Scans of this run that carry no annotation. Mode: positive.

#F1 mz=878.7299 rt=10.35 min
117.0876, 0.063
133.0963, 0.067
175.1278, 0.065
265.2507, 0.065
309.2767, 1.000
310.2792, 0.466
315.2892, 0.062
337.0988, 0.126
513.3970, 0.067
540.4002, 0.067
548.3672, 0.060
874.1014, 0.218
874.6002, 0.347
875.1030, 0.344
875.6051, 0.187
875.6799, 0.083
876.1293, 0.124
878.7350, 0.454

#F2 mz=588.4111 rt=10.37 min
115.0711, 0.390
117.0884, 1.000
157.1205, 0.441
175.1302, 0.881
233.1729, 0.598
285.2376, 0.417
291.2144, 0.333
331.2026, 0.390
340.2920, 0.489
389.2517, 0.715
409.2692, 0.450
438.2904, 0.352
447.2946, 0.880
505.3298, 0.951
563.3741, 0.723
564.3831, 0.793
585.4701, 0.358
586.4750, 0.417

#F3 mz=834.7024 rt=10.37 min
117.0865, 0.054
133.0821, 0.064
157.1205, 0.051
177.1064, 0.047
291.2182, 0.061
309.2758, 1.000
310.2788, 0.265
311.2881, 0.053
834.6996, 0.230

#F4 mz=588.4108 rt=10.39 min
117.0856, 1.000
157.1198, 0.370
175.1297, 0.625
186.1216, 0.665
233.1704, 0.815
291.2102, 0.298
331.2141, 0.386
339.2915, 0.371
340.2916, 0.404
351.2223, 0.290
389.2521, 0.442
438.2893, 0.551
447.2934, 0.932
505.3353, 0.961
506.3356, 0.353
550.4899, 0.360
563.3692, 0.723
585.4827, 0.398

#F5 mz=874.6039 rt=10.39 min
186.1205, 0.441
215.1436, 0.416
233.1725, 0.333
244.1643, 0.344
273.1839, 0.455
302.2049, 0.283
331.2256, 0.238
389.2523, 0.275
447.2935, 0.333
505.3329, 0.334
563.3782, 0.297
621.4193, 0.293
679.4572, 0.363
737.5013, 0.407
871.1234, 0.852
871.6237, 0.883
872.1291, 0.630
874.5996, 1.000

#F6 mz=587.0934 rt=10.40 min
117.0873, 0.770
175.1273, 0.482
215.1409, 0.324
233.1714, 0.532
247.2410, 0.542
265.2526, 0.397
266.2522, 0.285
285.2433, 0.295
311.2943, 0.703
312.2983, 0.291
331.2017, 0.339
339.2848, 0.349
389.2474, 1.000
447.2912, 0.732
503.3152, 0.293
505.3292, 0.842
563.3710, 0.609
585.4811, 0.700

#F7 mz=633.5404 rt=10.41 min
321.2374, 0.352
322.2404, 0.079
323.2539, 0.362
324.2578, 0.074
327.2299, 0.023
333.2734, 0.027
564.4539, 0.020
631.5240, 0.456
633.5396, 1.000

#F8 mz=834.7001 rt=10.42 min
117.0870, 0.085
157.1190, 0.041
175.1279, 0.073
233.1746, 0.092
309.2771, 1.000
310.2781, 0.140
311.2862, 0.048
447.2880, 0.052
496.3207, 0.041
834.6943, 0.192

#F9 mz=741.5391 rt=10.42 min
115.0695, 0.362
117.0870, 0.740
157.1175, 0.398
175.1294, 0.833
186.1205, 0.350
215.1420, 0.314
233.1719, 1.000
244.1621, 0.389
447.2956, 0.370
563.3793, 0.412
621.4127, 0.336
679.4613, 0.343
737.5012, 0.363
737.5820, 0.413
738.5101, 0.392
738.5835, 0.326
739.4965, 0.338
739.5844, 0.739

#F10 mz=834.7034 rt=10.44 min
115.0730, 0.042
175.1296, 0.055
226.9487, 0.042
265.2474, 0.043
293.1384, 0.045
309.2769, 1.000
310.2781, 0.147
834.7060, 0.136

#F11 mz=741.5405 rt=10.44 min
117.0859, 0.816
157.1187, 0.745
175.1296, 1.000
215.1565, 0.301
233.1726, 0.967
244.1580, 0.315
291.2155, 0.707
309.2769, 0.386
407.2958, 0.334
447.2875, 0.506
448.2929, 0.261
505.3287, 0.332
563.3806, 0.327
679.4609, 0.411
737.5034, 0.299
737.5818, 0.319
738.5878, 0.919
739.6035, 0.533

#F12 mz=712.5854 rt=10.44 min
120.0760, 0.229
166.0832, 1.000
167.0847, 0.124
229.1549, 0.054
264.2683, 0.058
309.2704, 0.072
355.2591, 0.086
366.1380, 0.206
367.1365, 0.090
384.3277, 0.137
430.3402, 0.100
431.3303, 0.095
643.5345, 0.054
709.5930, 0.151
710.5905, 0.125

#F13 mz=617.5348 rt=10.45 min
305.2417, 0.041
333.2727, 0.212
334.2743, 0.046
615.5300, 1.000

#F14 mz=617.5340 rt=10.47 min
333.2709, 0.161
615.5302, 1.000
617.5397, 0.135

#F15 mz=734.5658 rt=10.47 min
115.0711, 0.066
124.0812, 0.073
175.1266, 0.075
188.0644, 0.054
239.1466, 0.164
309.2775, 0.743
310.2779, 0.143
311.2061, 0.060
327.2035, 0.057
335.2110, 0.053
380.2385, 0.064
421.3535, 0.176
452.3104, 0.537
453.3108, 0.142
583.3806, 0.061
731.5438, 0.069
732.5931, 0.061
734.5704, 1.000

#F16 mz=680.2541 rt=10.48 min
283.2611, 0.062
337.1028, 0.457
338.1086, 0.091
365.1345, 1.000
366.1369, 0.260
367.1384, 0.042

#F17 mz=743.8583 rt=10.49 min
99.0777, 0.092
101.0918, 0.076
117.0872, 0.155
175.1284, 0.460
176.1347, 0.086
186.1192, 0.125
233.1728, 0.251
273.1898, 0.104
291.2133, 0.114
309.2780, 1.000
389.2499, 0.112
447.2921, 0.263
505.3412, 0.218
563.3813, 0.118
621.4108, 0.149
679.4532, 0.155
737.5043, 0.113
741.5817, 0.329

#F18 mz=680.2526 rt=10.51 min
283.2601, 0.050
337.1017, 0.485
338.1059, 0.074
365.1335, 1.000
366.1355, 0.296

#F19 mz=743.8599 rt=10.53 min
117.0852, 0.107
157.1181, 0.092
175.1281, 0.285
177.1091, 0.105
233.1714, 0.309
244.1653, 0.091
273.1847, 0.090
291.2163, 0.124
309.2744, 1.000
397.3772, 0.113
447.2899, 0.250
467.3050, 0.143
505.3292, 0.120
563.3820, 0.165
621.4142, 0.183
679.4526, 0.102
737.5013, 0.111
741.5775, 0.262

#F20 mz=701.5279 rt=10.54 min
91.0477, 0.041
163.1482, 0.043
271.2587, 0.043
283.2605, 0.042
299.0618, 0.040
309.2773, 0.851
310.2762, 0.131
311.2908, 0.192
319.1819, 0.049
323.2529, 0.287
387.2505, 0.074
417.2251, 0.041
633.5385, 1.000
634.5468, 0.422
635.5468, 0.132
697.5565, 0.052
698.5579, 0.155
699.5513, 0.170

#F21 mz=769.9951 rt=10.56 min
177.1078, 0.336
188.0986, 0.262
232.1245, 0.261
249.1073, 0.169
254.1369, 0.280
513.3909, 0.688
514.3889, 0.345
557.4100, 0.218
633.5429, 1.000
634.5505, 0.633
635.5447, 0.223
766.6018, 0.181
766.6591, 0.309
767.5229, 0.331
767.5676, 0.308
767.6845, 0.217
768.0177, 0.211
769.9992, 0.630

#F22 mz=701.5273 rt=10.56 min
149.0926, 0.045
309.2772, 0.769
310.2791, 0.150
311.2945, 0.116
323.2540, 0.223
387.2489, 0.132
633.5406, 1.000
634.5397, 0.313
635.5420, 0.126
698.5616, 0.094
699.5620, 0.123

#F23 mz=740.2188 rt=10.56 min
115.0707, 0.398
117.0885, 0.698
157.1214, 0.367
175.1287, 0.743
186.1227, 0.303
233.1702, 1.000
273.2060, 0.198
292.2162, 0.183
309.2195, 0.178
389.2503, 0.253
447.2870, 0.332
505.3311, 0.423
563.3795, 0.287
621.4168, 0.211
737.5035, 0.361
737.5874, 0.391
738.5201, 0.242
738.5853, 0.346

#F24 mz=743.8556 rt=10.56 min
117.0869, 0.255
133.0805, 0.165
157.1200, 0.141
175.1286, 0.511
186.1229, 0.158
233.1720, 0.338
291.2159, 0.160
302.2028, 0.121
309.2762, 1.000
310.2811, 0.142
447.2893, 0.165
505.3298, 0.143
513.3914, 0.226
563.3721, 0.168
679.4548, 0.203
737.4946, 0.127
738.4938, 0.116
741.5757, 0.283

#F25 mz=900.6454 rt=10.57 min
115.0705, 0.445
117.0870, 0.493
157.1198, 0.268
175.1323, 0.467
186.1219, 0.365
215.1426, 0.254
233.1701, 0.771
291.2153, 0.254
389.2597, 0.209
505.3346, 0.292
633.5513, 0.257
679.4592, 0.422
795.5446, 0.200
897.6748, 0.312
897.7274, 0.250
898.1702, 0.503
898.6625, 0.244
900.6510, 1.000

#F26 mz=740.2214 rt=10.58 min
99.0751, 0.348
117.0857, 0.971
157.1177, 0.585
159.1361, 0.386
175.1281, 0.902
233.1739, 1.000
273.1998, 0.293
291.2162, 0.562
349.2563, 0.345
407.3007, 0.333
447.2911, 0.363
505.3280, 0.533
563.3796, 0.358
679.4586, 0.649
737.4976, 0.564
737.5746, 0.361
738.5054, 0.326
738.5878, 0.321

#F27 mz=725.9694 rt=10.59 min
133.0792, 0.230
149.0960, 0.264
177.1130, 0.306
233.1701, 0.235
254.1469, 0.251
284.2658, 0.187
293.1371, 0.375
294.1393, 0.271
333.2745, 0.194
513.3895, 1.000
514.3947, 0.284
557.4166, 0.356
583.8923, 0.187
589.4774, 0.188
657.4399, 0.190
722.6317, 0.196
723.5684, 0.449
723.9998, 0.193

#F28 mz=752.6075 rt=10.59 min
101.0689, 0.053
119.0804, 0.070
141.0958, 0.079
142.0961, 0.055
165.1255, 0.060
184.0705, 0.077
298.1619, 0.053
311.2871, 0.126
312.2988, 0.054
313.2054, 0.054
615.5093, 0.102
633.5416, 0.062
749.5889, 0.059
749.6252, 0.063
750.1748, 0.105
750.4641, 0.451
750.9587, 0.327
752.6053, 1.000

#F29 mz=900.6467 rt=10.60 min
115.0714, 0.413
117.0874, 0.680
157.1166, 0.857
175.1315, 0.677
186.1237, 0.452
215.1408, 0.345
233.1715, 0.610
244.1606, 0.490
270.7055, 0.311
273.1917, 0.400
302.2059, 0.347
331.2350, 0.417
447.2947, 0.466
505.3374, 0.328
622.4183, 0.476
679.4597, 0.368
898.1652, 0.712
900.6483, 1.000

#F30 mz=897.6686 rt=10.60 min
115.0710, 0.277
117.0840, 0.262
157.1175, 0.559
159.1367, 0.226
175.1282, 1.000
215.1616, 0.236
233.1710, 0.762
291.2149, 0.336
349.2551, 0.338
389.2473, 0.279
407.2956, 0.243
418.2833, 0.295
558.4128, 0.255
616.4715, 0.287
621.4138, 0.255
621.4438, 0.239
679.4646, 0.255
897.6679, 0.841

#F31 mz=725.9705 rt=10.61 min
133.0825, 0.442
177.1120, 0.432
210.1138, 0.398
249.1100, 0.540
250.1131, 0.311
265.1613, 0.426
283.2619, 0.949
284.2645, 0.529
293.1311, 0.615
397.3904, 0.387
406.3115, 0.300
513.3904, 0.938
514.3978, 0.300
557.4226, 0.517
589.4841, 0.583
723.4967, 0.362
723.5791, 1.000
725.9749, 0.405

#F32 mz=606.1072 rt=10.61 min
117.0861, 0.522
157.1166, 0.224
175.1329, 0.281
215.1393, 0.230
233.1704, 0.264
247.2414, 0.351
265.2478, 0.841
311.2918, 1.000
365.1330, 0.733
366.1327, 0.341
389.2562, 0.303
390.2560, 0.255
447.2932, 0.633
505.3299, 0.347
563.3736, 0.270
603.3881, 0.247
603.5068, 0.255
604.5260, 0.289

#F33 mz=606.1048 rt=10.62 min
117.0885, 0.361
175.1297, 0.624
233.1711, 0.202
247.2405, 0.280
265.2491, 0.754
283.2635, 0.254
291.2079, 0.226
307.2594, 0.180
308.2653, 0.169
311.2917, 1.000
329.2404, 0.252
365.1332, 0.478
389.2495, 0.285
447.2934, 0.344
505.3373, 0.204
563.3701, 0.283
603.4409, 0.196
603.5350, 0.382

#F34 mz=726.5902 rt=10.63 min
144.0736, 0.061
163.1116, 0.055
177.1049, 0.057
179.0990, 0.092
249.1082, 0.055
263.1662, 0.052
285.2583, 0.071
337.0985, 0.089
388.2526, 0.052
411.3607, 0.087
514.3848, 0.063
557.4164, 0.058
589.4769, 0.053
621.4200, 0.061
723.4927, 0.063
723.5679, 0.110
724.5125, 0.074
726.5914, 1.000

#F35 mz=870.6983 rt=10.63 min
157.1167, 0.074
167.1451, 0.072
175.1305, 0.205
283.2550, 0.174
307.2602, 0.871
308.2665, 0.138
309.2745, 1.000
310.2772, 0.186
351.2819, 0.082
389.2391, 0.080
447.2829, 0.080
464.3315, 0.073
563.3743, 0.077
679.4600, 0.104
737.4923, 0.108
867.6909, 0.196
868.6915, 0.091
870.6893, 0.216

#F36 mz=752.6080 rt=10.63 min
142.0941, 0.062
175.1290, 0.092
239.2351, 0.062
309.2715, 0.121
310.2834, 0.093
311.2908, 0.371
365.1318, 0.059
390.2577, 0.064
541.7106, 0.073
615.4929, 0.292
616.5323, 0.076
623.4177, 0.079
749.5525, 0.070
749.6133, 0.115
750.5286, 0.081
750.6438, 0.076
750.9622, 0.089
752.6066, 1.000

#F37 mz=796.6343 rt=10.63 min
117.0852, 0.220
137.1007, 0.112
147.0085, 0.117
175.1280, 0.254
233.1665, 0.153
281.2449, 0.173
291.2067, 0.151
309.2745, 0.185
310.2823, 0.251
311.2928, 0.115
447.2992, 0.114
516.2477, 0.110
563.3699, 0.146
631.3754, 0.104
633.5341, 0.296
737.5168, 0.191
794.9899, 0.111
796.6295, 1.000

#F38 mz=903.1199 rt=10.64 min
117.0858, 0.224
157.1173, 0.244
175.1269, 0.230
186.1222, 0.260
215.1406, 0.190
233.1715, 0.198
244.1619, 0.404
302.2030, 0.273
447.2923, 0.301
505.3369, 0.281
563.3710, 0.244
621.4182, 0.195
679.4576, 0.272
737.4991, 0.251
900.1452, 0.462
900.6431, 0.721
901.1462, 0.318
903.1210, 1.000

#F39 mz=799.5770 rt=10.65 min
117.0870, 0.360
157.1210, 0.230
159.1339, 0.210
175.1284, 0.282
233.1707, 0.529
291.2180, 0.183
309.2696, 0.249
331.1945, 0.152
493.8479, 0.170
503.3144, 0.168
523.3709, 0.281
526.3487, 0.162
633.5347, 0.283
679.4494, 0.210
737.5009, 0.316
795.6292, 0.565
796.6276, 1.000
797.6465, 0.410

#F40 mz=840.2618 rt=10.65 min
99.0753, 0.411
117.0837, 0.290
157.1249, 0.511
175.1304, 0.329
176.1340, 0.199
226.9515, 0.575
233.1705, 0.398
309.2738, 0.195
311.2834, 0.208
349.2544, 0.197
447.2874, 0.249
456.3080, 0.204
621.4224, 0.214
633.5383, 1.000
634.5377, 0.247
737.4974, 0.233
836.7047, 0.317
837.6623, 0.197

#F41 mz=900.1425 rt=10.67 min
115.0707, 0.290
117.0867, 0.471
157.1182, 0.343
175.1288, 0.568
186.1198, 0.469
215.1412, 0.503
233.1722, 0.616
244.1633, 0.610
273.1831, 0.423
291.2137, 0.393
302.2057, 0.237
447.2946, 0.232
505.3306, 0.240
621.4151, 0.294
679.4598, 0.241
897.6646, 0.264
898.1608, 0.354
900.1412, 1.000

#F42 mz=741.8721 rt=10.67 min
115.0708, 0.424
117.0864, 0.433
157.0995, 0.236
157.1205, 0.344
175.1298, 1.000
233.1706, 0.867
291.2141, 0.368
309.2238, 0.206
309.2774, 0.386
349.2547, 0.445
389.2491, 0.340
447.2911, 0.361
496.8407, 0.206
505.3326, 0.519
563.3696, 0.371
621.4151, 0.462
679.4596, 0.318
737.4918, 0.372

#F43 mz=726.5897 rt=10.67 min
121.0607, 0.029
133.0826, 0.107
199.1650, 0.028
219.2052, 0.042
284.2573, 0.035
285.2654, 0.042
309.2765, 0.052
365.1324, 0.036
441.2701, 0.029
445.2678, 0.033
467.7973, 0.037
525.3572, 0.035
589.4853, 0.040
621.4334, 0.046
661.5278, 0.034
723.6014, 0.042
724.5792, 0.037
726.5909, 1.000

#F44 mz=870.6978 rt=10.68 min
175.1278, 0.070
283.2576, 0.051
307.2597, 0.578
308.2644, 0.194
309.2750, 1.000
310.2765, 0.133
311.2925, 0.058
353.3008, 0.046
633.5417, 0.083
867.6705, 0.042
867.6971, 0.056
868.7100, 0.061
870.6996, 0.169

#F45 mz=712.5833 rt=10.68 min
100.1080, 0.623
120.0772, 0.387
123.0519, 0.119
157.1179, 0.107
166.0814, 0.924
227.2005, 0.114
332.0579, 0.113
366.1385, 0.395
367.1432, 0.171
384.3183, 0.102
430.3317, 0.489
589.4723, 0.120
641.5094, 0.832
642.5101, 0.467
643.5045, 0.172
708.5870, 0.218
709.5834, 1.000
710.5867, 0.641

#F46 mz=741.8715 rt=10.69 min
115.0710, 0.326
117.0859, 0.542
157.1163, 0.391
175.1288, 1.000
186.1220, 0.572
215.1376, 0.229
233.1719, 0.738
244.1609, 0.255
291.2208, 0.365
309.2792, 0.401
389.2501, 0.221
438.2820, 0.221
447.2899, 0.382
505.3352, 0.501
563.3799, 0.344
621.4159, 0.340
679.4612, 0.421
737.5026, 0.265

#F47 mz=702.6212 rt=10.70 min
283.2607, 0.041
309.2762, 1.000
310.2827, 0.137
311.2918, 0.253
312.2950, 0.070
323.2534, 0.066
365.1309, 0.165
633.5432, 0.451
634.5475, 0.151
635.5524, 0.047

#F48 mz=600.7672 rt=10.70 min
97.0644, 0.147
115.0715, 0.478
151.1460, 0.152
175.1266, 0.344
261.1093, 0.145
273.1848, 0.150
297.2803, 0.217
307.2253, 0.170
311.2931, 0.204
312.2910, 0.198
317.1718, 0.282
321.2378, 0.241
365.1361, 1.000
367.2651, 0.224
389.2546, 0.158
505.3267, 0.183
597.4697, 0.197
598.4860, 0.386

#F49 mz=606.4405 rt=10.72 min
117.0868, 0.247
157.1183, 0.210
175.1295, 0.268
186.1217, 0.145
233.1715, 0.207
247.2397, 0.462
265.2498, 0.523
311.2925, 1.000
365.1374, 0.178
371.2371, 0.142
389.2438, 0.309
447.2896, 0.518
448.2924, 0.131
505.3328, 0.522
563.3728, 0.400
564.3754, 0.141
603.5353, 0.215
604.5280, 0.225

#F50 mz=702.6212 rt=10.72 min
264.2656, 0.144
283.2596, 0.079
309.2748, 1.000
310.2783, 0.287
311.2897, 0.333
323.2523, 0.069
365.1318, 0.270
633.5411, 0.312
634.5396, 0.127
635.5430, 0.063
699.5626, 0.054
700.5616, 0.044
702.6182, 0.081

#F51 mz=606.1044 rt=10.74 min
117.0878, 1.000
157.0982, 0.415
175.1309, 0.799
186.1198, 0.609
233.1731, 0.367
247.2363, 0.389
265.2512, 0.580
291.2150, 0.311
311.2894, 0.749
331.2084, 0.307
365.1322, 0.629
389.2491, 0.960
447.2908, 0.997
505.3316, 0.679
563.3737, 0.843
564.3760, 0.352
603.4513, 0.355
603.5266, 0.789

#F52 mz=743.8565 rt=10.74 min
117.0861, 0.304
157.1172, 0.122
175.1295, 0.471
215.1412, 0.150
233.1706, 0.453
244.1602, 0.134
273.1832, 0.131
291.2196, 0.132
309.2746, 1.000
409.2682, 0.196
438.2836, 0.166
447.2916, 0.199
496.3279, 0.118
505.3316, 0.287
563.3716, 0.197
621.4131, 0.154
679.4543, 0.195
737.4962, 0.261

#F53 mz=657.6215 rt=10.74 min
133.0805, 0.109
215.1396, 0.101
219.2119, 0.115
263.2414, 0.112
265.2473, 0.116
283.2544, 0.200
309.2768, 1.000
311.2900, 0.378
337.1016, 0.101
339.1136, 0.158
345.2385, 0.223
401.2249, 0.101
411.3698, 0.116
589.4712, 0.244
590.4509, 0.108
654.5398, 0.126
655.5020, 0.130
655.5521, 0.111

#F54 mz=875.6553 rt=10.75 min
117.0905, 0.113
135.0776, 0.084
155.1024, 0.075
157.1202, 0.089
173.1291, 0.112
175.1263, 0.100
201.1688, 0.073
307.2638, 0.137
309.2756, 0.406
310.2819, 0.093
337.1061, 0.164
678.4669, 0.082
871.6680, 0.092
872.7126, 0.122
872.7689, 0.096
873.6635, 0.085
873.7020, 0.145
875.6551, 1.000

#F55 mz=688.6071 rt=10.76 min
120.0774, 0.043
151.1073, 0.052
166.0819, 0.129
239.1503, 0.052
309.2769, 1.000
310.2808, 0.347
311.2886, 0.070
337.3104, 0.061
339.2810, 0.055
404.3118, 0.047
686.5029, 0.081

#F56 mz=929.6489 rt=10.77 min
117.0851, 0.061
207.1227, 0.042
227.1994, 0.090
283.2617, 0.287
337.1017, 1.000
338.1051, 0.311
365.1384, 0.072
557.4182, 0.051
615.5329, 0.505
616.5405, 0.214
679.4585, 0.054
927.6608, 0.056

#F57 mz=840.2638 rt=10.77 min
99.0758, 0.407
117.0874, 0.674
175.1318, 0.947
176.1333, 0.278
186.1255, 0.286
226.9471, 0.233
233.1731, 1.000
291.2149, 0.413
409.2591, 0.274
447.2913, 0.249
525.3482, 0.486
558.4184, 0.219
633.5414, 0.383
634.5447, 0.246
795.5421, 0.376
837.6194, 0.301
837.6673, 0.262
840.2671, 0.299

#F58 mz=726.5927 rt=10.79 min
175.1316, 0.044
233.1706, 0.061
255.2277, 0.071
258.2519, 0.035
262.2557, 0.037
264.2545, 0.042
284.2622, 0.072
309.2763, 0.061
412.3607, 0.034
441.3137, 0.044
588.5258, 0.041
590.4915, 0.034
641.9230, 0.036
706.6453, 0.054
723.5822, 0.090
724.4980, 0.062
724.5892, 0.084
726.5913, 1.000

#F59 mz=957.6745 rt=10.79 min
283.2610, 0.137
365.1315, 1.000
366.1382, 0.163
367.1378, 0.061
615.5305, 0.289
616.5397, 0.087
955.6651, 0.049
955.7271, 0.044
956.1545, 0.046

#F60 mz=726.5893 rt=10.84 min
115.0739, 0.055
177.1117, 0.069
255.2300, 0.058
264.2622, 0.038
283.2621, 0.071
285.2667, 0.041
309.2763, 0.100
385.2395, 0.038
447.3158, 0.044
512.6685, 0.051
588.5305, 0.044
589.4791, 0.056
706.6301, 0.041
723.5325, 0.042
723.5681, 0.059
724.5616, 0.050
724.6083, 0.041
726.5919, 1.000

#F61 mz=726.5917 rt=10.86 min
139.1080, 0.045
244.1609, 0.047
264.2695, 0.068
309.2078, 0.047
309.2796, 0.200
312.3077, 0.046
337.3045, 0.054
409.7710, 0.052
414.2971, 0.067
430.3728, 0.043
437.3269, 0.043
441.2917, 0.072
445.2275, 0.045
662.4996, 0.049
722.6099, 0.060
723.5770, 0.139
724.6144, 0.052
726.5900, 1.000

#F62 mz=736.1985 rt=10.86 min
108.0818, 0.323
115.0724, 0.439
117.0864, 0.810
157.1182, 0.624
166.0849, 0.315
175.1274, 0.661
233.1714, 0.764
244.1625, 0.492
291.2141, 0.341
337.0977, 0.281
349.2494, 0.402
669.5333, 0.410
679.4554, 0.318
732.5413, 0.305
732.5762, 0.317
733.5162, 0.281
733.6122, 0.368
734.5668, 1.000

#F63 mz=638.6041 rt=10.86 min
123.1106, 0.088
265.2462, 0.104
277.2127, 0.092
323.2538, 0.153
324.2578, 0.166
325.1989, 0.321
326.2019, 0.107
327.2232, 0.140
329.2326, 0.087
334.2894, 0.091
337.1043, 0.232
337.2665, 0.091
409.2651, 0.105
634.5394, 0.125
634.5700, 0.100
635.4966, 0.731
635.5467, 1.000
636.5082, 0.780

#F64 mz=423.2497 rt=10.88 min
108.9971, 0.094
134.9887, 0.118
152.9913, 0.649
153.9956, 0.085
162.9750, 0.393
163.9815, 0.070
164.9778, 0.099
177.0909, 0.078
180.9880, 1.000
181.9893, 0.134
197.0666, 0.083
198.9905, 0.056
211.1498, 0.081
214.1156, 0.060
233.2271, 0.086
255.1421, 0.064
321.1528, 0.068
386.2222, 0.065

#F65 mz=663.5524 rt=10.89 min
97.0580, 0.043
253.1009, 0.083
268.2771, 0.044
283.2627, 0.108
309.2804, 0.042
311.2917, 0.335
312.2950, 0.106
319.2198, 0.058
325.2023, 0.061
327.2187, 0.058
337.1035, 0.087
353.2682, 0.044
361.2358, 0.043
365.1316, 0.040
467.3282, 0.041
661.4605, 0.065
661.5367, 0.226
663.5479, 1.000

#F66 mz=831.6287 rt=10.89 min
101.0916, 0.092
133.0844, 0.140
175.1270, 0.083
177.1077, 0.068
183.2079, 0.105
226.9462, 0.088
247.0940, 0.061
275.2032, 0.074
300.2033, 0.070
305.2449, 0.075
307.2598, 0.173
309.2759, 0.738
513.4021, 0.088
629.4545, 0.108
685.4653, 0.096
765.5837, 0.062
828.6422, 0.074
831.6336, 1.000

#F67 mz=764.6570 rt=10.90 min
183.2085, 0.044
283.2600, 1.000
284.2654, 0.168
761.5978, 0.107
762.5961, 0.054
764.6553, 0.070

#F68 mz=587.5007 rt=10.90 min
97.0597, 0.112
136.1227, 0.121
139.1088, 0.229
170.1197, 0.089
177.1574, 0.081
200.1687, 0.094
205.1291, 0.096
207.1746, 0.103
283.2570, 0.131
286.2462, 0.097
303.1903, 0.129
309.2776, 0.111
333.2771, 0.198
337.1034, 0.094
406.3443, 0.083
416.4212, 0.085
585.4822, 0.215
587.4979, 1.000

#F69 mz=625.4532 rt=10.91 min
115.0720, 0.076
117.0879, 0.114
157.1166, 0.084
175.1310, 0.168
233.0715, 0.075
233.1693, 0.086
247.2396, 0.199
265.2484, 0.486
283.2613, 0.419
291.2119, 0.071
311.2925, 1.000
312.2918, 0.114
325.3050, 0.074
447.2997, 0.091
505.3352, 0.132
563.3740, 0.111
623.4738, 0.086
623.5097, 0.101

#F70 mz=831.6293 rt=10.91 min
81.0660, 0.049
135.1207, 0.057
149.0930, 0.056
175.1266, 0.057
176.1299, 0.054
207.1367, 0.083
250.1178, 0.049
305.2412, 0.063
307.2660, 0.111
308.2638, 0.085
309.2770, 0.292
310.2773, 0.141
312.2932, 0.065
365.1317, 0.059
533.4319, 0.050
621.4083, 0.053
829.6179, 0.049
831.6319, 1.000

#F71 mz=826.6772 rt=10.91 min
123.1121, 0.048
143.1019, 0.048
184.0692, 0.059
215.1521, 0.050
262.1878, 0.064
265.1571, 0.050
281.2428, 0.111
283.2535, 0.082
307.2602, 1.000
308.2668, 0.126
309.2765, 0.933
310.2802, 0.323
311.3007, 0.051
318.8623, 0.052
758.5421, 0.060
823.6719, 0.077
825.0389, 0.052
826.6718, 0.193

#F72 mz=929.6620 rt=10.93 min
117.0875, 0.296
157.1186, 0.377
159.1317, 0.136
175.1311, 0.431
186.1192, 0.162
233.1727, 0.175
244.1624, 0.141
273.1831, 0.225
291.2143, 0.212
337.1013, 1.000
338.1037, 0.198
365.1305, 0.189
615.5287, 0.746
616.5368, 0.261
926.6785, 0.338
927.1973, 0.188
927.7020, 0.173
929.6700, 0.666

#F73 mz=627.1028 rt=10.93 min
117.0843, 0.139
175.1258, 0.072
185.1507, 0.071
195.1709, 0.075
227.1962, 0.061
233.1726, 0.091
247.2355, 0.262
248.2460, 0.065
265.2493, 0.536
266.2502, 0.083
283.2612, 0.609
311.2910, 1.000
312.2959, 0.353
389.2468, 0.083
447.2921, 0.137
505.3256, 0.101
621.4094, 0.076
625.4847, 0.089

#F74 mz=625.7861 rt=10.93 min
115.0713, 0.045
117.0855, 0.068
157.1204, 0.076
167.1375, 0.045
175.1289, 0.080
247.2386, 0.203
265.2503, 0.338
266.2549, 0.054
283.2609, 0.458
309.2258, 0.064
311.2915, 1.000
312.2919, 0.084
313.1949, 0.056
389.2454, 0.071
447.2915, 0.093
505.3246, 0.079
563.3757, 0.093
621.4119, 0.077

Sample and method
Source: Homo sapiens
MS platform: maXis
Study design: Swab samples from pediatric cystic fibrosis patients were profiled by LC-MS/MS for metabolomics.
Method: maXis LC-MS/MS
Clinical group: pediatric cystic fibrosis
Study: Pediatric CF samples
MassIVE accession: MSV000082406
